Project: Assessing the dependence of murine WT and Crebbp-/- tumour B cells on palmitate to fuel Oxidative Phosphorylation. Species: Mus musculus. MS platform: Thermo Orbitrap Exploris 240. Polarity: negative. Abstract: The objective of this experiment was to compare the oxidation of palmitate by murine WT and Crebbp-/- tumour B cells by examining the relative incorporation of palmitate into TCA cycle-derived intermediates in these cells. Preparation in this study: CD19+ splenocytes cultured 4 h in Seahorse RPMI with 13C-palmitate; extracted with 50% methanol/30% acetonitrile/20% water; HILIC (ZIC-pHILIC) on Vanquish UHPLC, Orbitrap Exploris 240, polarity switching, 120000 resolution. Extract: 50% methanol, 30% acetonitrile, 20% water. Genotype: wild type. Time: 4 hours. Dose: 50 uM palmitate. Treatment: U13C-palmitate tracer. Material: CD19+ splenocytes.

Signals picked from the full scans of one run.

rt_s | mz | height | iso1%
401 | 226.012 | 2.4e5 | -
401 | 287.912 | 2.2e5 | -
401 | 173.009 | 1.8e5 | -
401 | 215.056 | 1.7e5 | -
401 | 130.957 | 1.5e5 | -
401 | 212.928 | 1.4e5 | -
401 | 668.233 | 1.4e5 | -
401 | 575.059 | 1.4e5 | -
401 | 294.993 | 1.3e5 | -
401 | 217.030 | 1.2e5 | -
401 | 201.077 | 1.2e5 | -
401 | 310.130 | 1.2e5 | -
401 | 364.889 | 1.0e5 | -
401 | 289.909 | 8.9e4 | -
401 | 228.009 | 8.5e4 | -
401 | 242.103 | 8.3e4 | -
401 | 293.176 | 7.8e4 | -
401 | 726.192 | 7.6e4 | -
401 | 328.169 | 7.6e4 | -
401 | 728.188 | 7.5e4 | -
401 | 273.102 | 7.4e4 | -
401 | 422.159 | 6.7e4 | -
401 | 216.088 | 6.6e4 | -
401 | 233.924 | 6.2e4 | -
401 | 311.114 | 6.0e4 | -
401 | 190.036 | 5.8e4 | -
401 | 132.954 | 5.5e4 | -
401 | 244.119 | 5.4e4 | -
401 | 126.020 | 4.4e4 | -
401 | 183.066 | 4.4e4 | -
401 | 633.018 | 4.3e4 | -
401 | 366.016 | 4.2e4 | -
401 | 234.922 | 4.2e4 | -
401 | 141.056 | 4.1e4 | -
401 | 150.887 | 3.9e4 | -
401 | 138.020 | 3.9e4 | -
401 | 169.051 | 3.9e4 | -
401 | 329.153 | 3.7e4 | -
401 | 206.031 | 3.7e4 | -
401 | 542.007 | 3.6e4 | -
